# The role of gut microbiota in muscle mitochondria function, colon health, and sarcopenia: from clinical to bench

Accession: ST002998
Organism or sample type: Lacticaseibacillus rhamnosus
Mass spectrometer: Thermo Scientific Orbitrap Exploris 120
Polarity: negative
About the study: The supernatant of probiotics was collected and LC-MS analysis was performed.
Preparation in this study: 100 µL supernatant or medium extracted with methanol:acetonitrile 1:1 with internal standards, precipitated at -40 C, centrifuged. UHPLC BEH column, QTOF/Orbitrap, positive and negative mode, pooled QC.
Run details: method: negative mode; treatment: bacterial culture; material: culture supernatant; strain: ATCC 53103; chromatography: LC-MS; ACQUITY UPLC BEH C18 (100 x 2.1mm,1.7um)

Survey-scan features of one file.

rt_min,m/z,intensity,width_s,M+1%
2.43,286.2,1.8e6,3,-
2.45,231.1,5.5e6,3,13
2.45,391.2,4.0e6,7,18
2.47,156.1,2.3e6,3,11
2.47,210.1,2.0e6,5,11
2.51,227.1,1.7e7,3,11
2.51,177.0,4.4e6,7,9
2.51,455.2,3.9e6,3,21
2.51,241.1,2.1e6,3,-
2.51,275.1,2.0e6,4,-
2.51,405.2,2.0e6,3,20
2.53,478.2,2.3e6,3,23
2.55,428.1,2.5e6,4,17
2.56,116.0,5.4e6,4,-
2.59,217.1,2.0e6,4,-
2.60,88.0,3.5e6,4,-
2.60,245.1,2.2e6,3,-
2.61,119.0,1.6e7,5,5
2.61,188.1,1.2e7,3,-
2.61,213.1,9.4e6,3,10
2.61,377.2,6.1e6,6,16
2.61,385.2,5.3e6,3,16
2.61,607.3,4.5e6,3,35
2.61,193.0,4.1e6,3,-
2.61,180.1,2.8e6,4,-
2.63,164.1,3.8e8,3,10
2.63,147.0,2.9e7,3,9
2.63,231.1,4.2e6,3,11
2.63,174.1,3.9e6,3,8
2.63,302.2,3.3e6,3,15
2.63,351.1,2.1e6,3,22
2.64,190.1,3.9e6,6,15
2.64,300.1,2.2e6,4,-
2.65,110.0,2.0e6,4,-
2.66,203.1,6.7e7,3,11
2.66,488.3,5.7e6,3,-
2.66,407.2,3.0e6,3,27
2.67,494.3,1.8e7,3,27
2.67,282.1,1.3e7,3,11
2.67,769.3,5.4e6,3,-
2.67,215.1,4.4e6,3,-
2.67,295.1,3.2e6,3,12
2.67,565.2,2.4e6,3,-
2.67,322.1,1.9e6,3,11
2.68,130.1,3.0e8,3,7
2.68,637.4,4.4e6,3,40
2.68,252.1,3.3e6,7,27
2.68,133.1,2.8e6,3,-
2.68,201.1,2.4e6,3,14
2.68,241.1,2.1e6,3,11
2.68,690.4,2.0e6,3,35
2.68,374.1,2.0e6,3,19
2.68,286.1,1.9e6,3,16
2.68,158.1,1.8e6,4,-
2.68,401.2,1.6e6,3,-
2.69,187.1,1.9e7,3,-
2.69,173.0,2.9e6,4,-
2.69,339.2,2.2e6,3,-
2.69,332.2,2.2e6,3,18
2.70,217.1,1.5e7,3,-
2.70,75.0,7.3e6,4,-
2.70,176.1,5.9e6,4,-
2.70,163.1,3.0e6,7,-
2.70,298.1,2.8e6,5,-
2.71,225.1,8.5e6,3,11
2.72,161.0,2.9e6,7,-
2.75,328.0,3.5e6,3,-
2.75,247.1,2.6e6,3,-
2.76,119.0,3.3e7,5,5
2.76,160.1,1.4e7,3,-
2.76,153.0,2.4e6,4,-
2.77,103.0,1.7e6,3,-
2.78,130.1,1.8e8,3,7
2.78,218.1,3.5e7,3,10
2.78,310.2,5.4e6,3,11
2.78,227.1,5.2e6,4,12
2.78,282.1,1.6e6,3,-
2.79,179.1,5.9e6,4,-
2.79,217.1,3.6e6,3,-
2.79,528.3,1.9e6,3,36
2.80,193.0,3.6e6,5,-
2.80,391.1,1.8e6,3,16
2.80,172.1,1.6e6,3,-
2.80,114.0,1.6e6,3,-
2.81,211.1,1.1e7,3,12
2.82,146.0,1.2e7,3,-
2.85,650.4,2.7e6,4,37
2.86,305.0,6.1e6,3,9
2.87,200.1,2.6e6,5,-
2.88,102.0,2.9e6,5,-
2.90,425.2,3.7e6,4,21
2.91,172.1,5.7e6,3,-
2.93,187.1,7.6e6,3,-
2.93,176.1,4.0e6,4,-
2.93,201.1,3.8e6,3,-
2.93,341.1,1.9e6,3,-
2.93,353.2,1.7e6,3,26
2.94,213.1,2.5e7,3,10
2.94,393.2,2.3e7,3,17
2.94,253.1,1.6e7,3,13
2.94,318.2,7.3e6,4,14
2.94,144.0,2.9e6,7,-
2.94,383.2,1.9e6,3,19
2.94,240.1,1.7e6,4,-
2.94,360.1,1.6e6,3,-
2.95,367.1,2.7e7,8,14
2.95,71.0,2.1e7,10,4
2.95,113.0,1.8e7,10,-
2.95,101.0,1.7e7,10,-
2.95,269.1,1.6e7,6,10
2.95,119.0,1.5e7,10,3
2.95,390.2,1.4e7,3,17
2.95,210.1,1.2e7,3,11
2.95,161.0,9.2e6,11,-
2.95,284.1,8.4e6,3,16
2.95,244.1,8.1e6,3,12
2.95,157.0,8.0e6,3,-
2.95,288.2,7.6e6,3,11
2.95,366.1,7.5e6,8,-
2.95,143.0,7.5e6,10,-
2.95,363.2,5.7e6,6,-
2.95,131.0,3.7e6,10,11
2.95,547.2,3.4e6,7,22
2.95,149.0,3.4e6,10,6
2.95,291.1,2.9e6,3,-
2.95,85.0,2.8e6,10,-
2.95,652.4,2.1e6,4,37
2.95,424.2,1.6e6,3,-
2.96,225.1,1.4e7,4,10
2.96,239.1,3.5e6,10,-
2.96,236.1,2.7e6,3,-
2.96,261.1,2.1e6,3,-
2.96,222.1,1.9e6,9,-
2.96,340.1,1.7e6,4,-
2.96,433.2,1.6e6,4,46
2.97,124.0,9.3e7,3,2
2.97,160.1,2.5e7,3,-
2.97,329.2,6.6e6,4,16
2.97,304.1,5.1e6,3,-
2.97,181.1,3.0e6,9,-
2.97,118.1,2.2e6,4,-
2.98,405.2,2.1e6,5,20
2.98,470.3,1.6e6,4,17
2.99,199.1,1.3e7,3,-
2.99,170.0,1.0e7,7,9
2.99,173.1,7.0e6,3,-
2.99,177.0,6.9e6,8,-
2.99,87.0,4.6e6,9,-
2.99,262.1,2.6e6,3,14
2.99,385.2,2.2e6,5,17
2.99,379.1,2.2e6,3,15
2.99,188.1,2.1e6,8,7
3.00,298.1,1.4e7,3,12
3.00,274.1,1.1e7,4,10
3.00,595.3,5.5e6,3,34
3.00,235.1,4.8e6,3,-
3.00,478.2,2.4e6,3,23
3.00,345.2,2.0e6,5,-
3.00,328.1,1.7e6,3,-
3.01,217.1,5.0e6,4,-
3.02,116.1,1.1e8,3,5
3.02,296.1,3.8e7,3,12
3.02,267.1,8.8e6,3,-
3.02,349.2,5.1e6,5,-
3.02,375.2,2.9e6,3,21
3.02,696.4,2.7e6,3,37
3.02,314.2,1.6e6,8,-
3.04,179.1,5.2e7,10,-
3.04,360.1,4.0e7,3,18
3.04,180.1,2.9e7,3,-
3.04,105.0,2.4e7,3,4
3.04,146.0,9.4e6,3,-
3.04,326.1,9.1e6,3,14
3.04,258.1,5.4e6,3,-
3.04,341.2,4.5e6,3,-
3.04,203.1,3.5e6,3,-
3.04,236.1,3.5e6,3,15
3.04,260.0,2.6e6,2,-
3.04,257.1,1.6e6,5,-
3.05,128.0,3.3e8,3,5
3.05,308.1,2.0e8,3,13
3.05,347.1,2.0e6,3,-
3.06,295.0,7.4e6,3,-
3.06,285.1,1.5e6,4,-
3.07,226.0,4.7e6,3,-
3.08,214.0,3.2e6,4,-
3.08,252.1,3.1e6,3,-
3.09,173.1,1.9e6,3,-
3.10,157.0,8.4e7,5,5
3.11,352.9,2.2e7,4,9
3.11,450.9,1.8e7,3,11
3.11,212.0,1.1e7,3,8
3.11,548.9,1.0e7,3,13
3.11,255.0,7.7e6,4,-
3.11,646.9,6.0e6,3,18
3.11,550.9,3.5e6,3,10
3.11,408.0,3.4e6,3,31
3.11,648.9,3.2e6,3,11
3.11,506.0,3.2e6,3,28
3.11,744.9,2.9e6,3,23
